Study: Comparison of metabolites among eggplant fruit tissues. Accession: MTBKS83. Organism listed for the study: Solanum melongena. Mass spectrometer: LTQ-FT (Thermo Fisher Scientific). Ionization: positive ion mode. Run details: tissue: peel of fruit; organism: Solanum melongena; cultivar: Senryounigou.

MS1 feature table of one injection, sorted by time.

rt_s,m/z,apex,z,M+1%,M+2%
2215,469.354,3.3e3,-,-,-
2215,309.206,1.6e3,-,-,-
2215,1132.788,1.0e3,-,-,-
2215,1118.601,9.8e2,-,-,-
2215,188.018,9.5e2,-,-,-
2218,378.016,2.0e3,-,-,-
2218,548.371,1.9e3,-,-,-
2218,762.529,1.9e3,-,-,-
2218,308.001,9.3e2,-,-,-
2220,377.044,1.1e3,-,-,-
2220,1123.777,9.9e2,-,-,-
2220,376.053,7.1e2,-,-,-
2220,679.307,6.6e2,-,-,-
2223,1101.616,1.7e3,-,-,-
2223,1118.852,1.1e3,-,-,-
2226,376.019,1.9e3,-,-,-
2226,1123.554,9.3e2,-,-,-
2226,1132.834,7.5e2,-,-,-
2228,738.506,1.7e3,-,-,-
2228,687.497,1.1e3,-,-,-
2228,1132.706,1.1e3,-,-,-
2228,377.032,5.4e2,-,-,-
2230,235.186,1.2e3,-,-,-
2230,380.024,1.0e3,-,-,-
2232,172.774,2.9e3,-,-,-
2232,172.770,2.4e3,-,-,-
2232,685.481,2.2e3,-,-,-
2234,1118.772,2.9e3,-,-,-
2234,259.667,1.9e3,-,-,-
2234,810.395,1.9e3,-,-,-
2234,376.048,1.7e3,-,-,-
2234,518.413,1.4e3,-,-,-
2234,518.208,1.4e3,-,-,-
2234,198.185,1.3e3,-,-,-
2234,518.225,1.2e3,-,-,-
2236,172.771,3.7e3,-,-,-
2236,172.776,3.6e3,-,-,-
2236,518.234,3.2e3,-,-,-
2236,517.814,2.9e3,-,-,-
2236,172.777,2.5e3,-,-,-
2236,377.041,2.4e3,-,-,-
2236,172.771,2.2e3,-,-,-
2236,518.397,2.0e3,-,-,-
2236,259.174,1.9e3,-,-,-
2236,172.768,1.7e3,-,-,-
2236,172.767,1.7e3,-,-,-
2236,517.823,1.5e3,-,-,-
2236,129.579,1.4e3,-,-,-
2236,714.488,1.1e3,-,-,-
2236,259.179,1.1e3,-,-,-
2236,518.431,1.1e3,-,-,-
2238,517.804,2.8e3,-,-,-
2238,259.664,2.5e3,-,-,-
2238,556.280,2.5e3,-,-,-
2238,259.651,1.5e3,-,-,-
2240,172.773,3.2e3,-,-,-
2240,172.777,3.0e3,-,-,-
2240,129.579,1.8e3,-,-,-
2240,518.217,1.7e3,-,-,-
2240,1140.743,1.4e3,-,-,-
2240,518.476,1.0e3,-,-,-
2242,249.206,1.6e3,-,-,-
2244,1146.756,2.1e3,-,-,-
2244,1139.566,1.5e3,-,-,-
2248,1119.635,1.2e3,-,-,-
2250,1139.613,2.6e3,-,-,-
2252,333.283,2.6e3,-,-,-
2253,159.430,2.6e3,-,-,-
2253,610.259,2.0e3,-,-,-
2253,346.295,1.5e3,-,-,-
2255,239.151,4.0e3,-,-,-
2255,1191.836,3.9e3,-,-,-
2255,1139.697,2.8e3,-,-,-
2255,1132.676,2.8e3,-,-,-
2255,1494.474,2.7e3,-,-,-
2255,159.426,2.6e3,-,-,-
2255,159.427,2.6e3,-,-,-
2255,159.426,2.3e3,-,-,-
2255,239.132,2.3e3,-,-,-
2255,609.229,1.3e3,-,-,-
2257,159.429,4.0e3,-,-,-
2257,159.431,3.7e3,-,-,-
2257,1186.766,3.2e3,-,-,-
2257,239.153,3.2e3,-,-,-
2257,159.428,3.1e3,-,-,-
2257,1086.566,2.7e3,-,-,-
2257,1119.817,2.6e3,-,-,-
2257,159.433,1.7e3,-,-,-
2257,159.430,1.5e3,-,-,-
2257,1118.600,1.2e3,-,-,-
2259,1049.056,3.8e3,2,95,-
2259,477.775,3.5e3,-,-,-
2259,378.016,2.3e3,-,-,-
2259,159.432,2.2e3,-,-,-
2259,478.353,1.9e3,-,-,-
2259,239.158,1.5e3,-,-,-
2259,477.787,1.3e3,-,-,-
2259,1102.607,1.3e3,-,-,-
2261,239.154,3.1e3,-,-,-
2261,239.155,2.8e3,-,-,-
2261,478.345,2.8e3,-,-,-
2261,376.019,2.2e3,-,-,-
2261,1120.691,1.2e3,-,-,-
2263,1087.571,2.4e3,-,-,-
2265,715.510,3.1e3,-,-,-
2265,236.184,2.7e3,-,-,-
2265,1125.683,2.4e3,-,-,-
2265,378.029,1.5e3,-,-,-
2265,1119.808,1.4e3,-,-,-
2265,1123.761,1.1e3,-,-,-
2267,811.918,1.8e3,-,-,-
2267,559.352,1.5e3,-,-,-
2267,810.393,9.6e2,2,112,-
2267,469.361,9.4e2,-,-,-
2267,811.462,7.1e2,-,-,-
2269,762.529,1.6e3,-,-,-
2269,1140.573,8.3e2,-,-,-
2272,1123.734,1.3e3,-,-,-
2272,702.507,1.1e3,-,-,-
2272,1123.591,8.0e2,-,-,-
2274,469.354,2.6e3,-,-,-
2274,522.265,2.4e3,-,-,-
2274,440.278,2.1e3,-,-,-
2274,391.284,2.1e3,-,-,-
2274,378.016,1.9e3,-,-,-
2274,1133.711,9.6e2,-,-,-
2277,1123.816,6.5e2,-,-,-
2279,376.019,1.6e3,-,-,-
2279,850.544,1.2e3,-,-,-
2282,518.284,2.5e3,-,-,-
2282,728.523,1.3e3,-,-,-
2282,378.057,7.3e2,-,-,-
2284,518.296,3.3e3,1,53,-
2284,378.039,3.2e3,-,-,-
2284,1123.775,9.3e2,-,-,-
2284,1119.603,8.0e2,-,-,-
2284,308.001,7.8e2,-,-,-
2287,259.163,1.7e3,-,-,-
2287,714.484,1.4e3,-,-,-
2287,377.044,1.4e3,-,-,-
2287,1123.514,1.1e3,-,-,-
2287,259.152,1.1e3,-,-,-
2287,1102.581,1.1e3,-,-,-
2287,259.165,9.1e2,-,-,-
2287,518.270,8.2e2,-,-,-
2289,476.277,3.6e3,-,-,-
2289,259.158,3.3e3,-,-,-
2289,519.310,3.0e3,-,-,-
2289,1118.640,1.8e3,-,-,-
2289,784.586,1.4e3,-,-,-
2289,259.150,9.0e2,-,-,-
2291,532.361,2.7e3,1,44,101
2291,248.651,2.7e3,-,-,-
2291,1032.640,2.2e3,-,-,-
2291,532.367,2.1e3,1,49,-
2291,380.038,2.0e3,-,-,-
2291,1068.073,2.0e3,-,-,-
2291,376.024,1.9e3,-,-,-
2291,259.167,1.9e3,-,-,-
2291,1124.712,1.8e3,-,-,-
2291,1101.616,1.7e3,-,-,-
2291,266.232,1.6e3,-,-,-
2291,532.379,1.6e3,-,-,-
2291,380.023,1.5e3,-,-,-
2291,515.298,1.4e3,-,-,-
2291,609.243,1.4e3,-,-,-
2291,378.046,1.3e3,-,-,-
2291,1046.588,1.3e3,-,-,-
2291,379.044,1.3e3,-,-,-
2291,380.027,9.5e2,-,-,-
2291,833.469,7.2e2,-,-,-
2293,1011.626,3.3e3,-,-,-
2293,1123.591,2.9e3,1,84,-
2293,248.656,2.6e3,-,-,-
2293,235.177,2.5e3,-,-,-
2293,381.036,2.3e3,-,-,-
2293,248.654,1.6e3,-,-,-
2293,518.361,1.3e3,-,-,-
2293,304.640,1.2e3,-,-,-
2293,353.260,1.0e3,-,-,-
2295,497.286,2.6e3,-,-,-
2295,377.041,2.3e3,-,-,-
2295,497.335,1.7e3,-,-,-
2295,1123.556,1.4e3,-,-,-
2295,559.352,1.3e3,-,-,-
2297,1119.778,2.0e3,-,-,-
2297,1121.732,1.3e3,-,-,-
2297,1118.851,1.1e3,-,-,-
2299,1119.818,1.6e3,-,-,-
2299,249.206,1.4e3,-,-,-
2299,810.392,1.2e3,-,-,-
2301,597.280,2.9e3,1,44,-
2301,510.356,2.5e3,-,-,-
2301,597.318,2.4e3,1,61,-
2301,597.268,2.2e3,-,-,-
2301,597.330,1.8e3,-,-,-
2301,1102.789,1.6e3,-,-,-
2301,1119.645,1.3e3,-,-,-
2301,236.180,6.2e2,-,-,-
2304,579.294,4.0e3,1,57,-
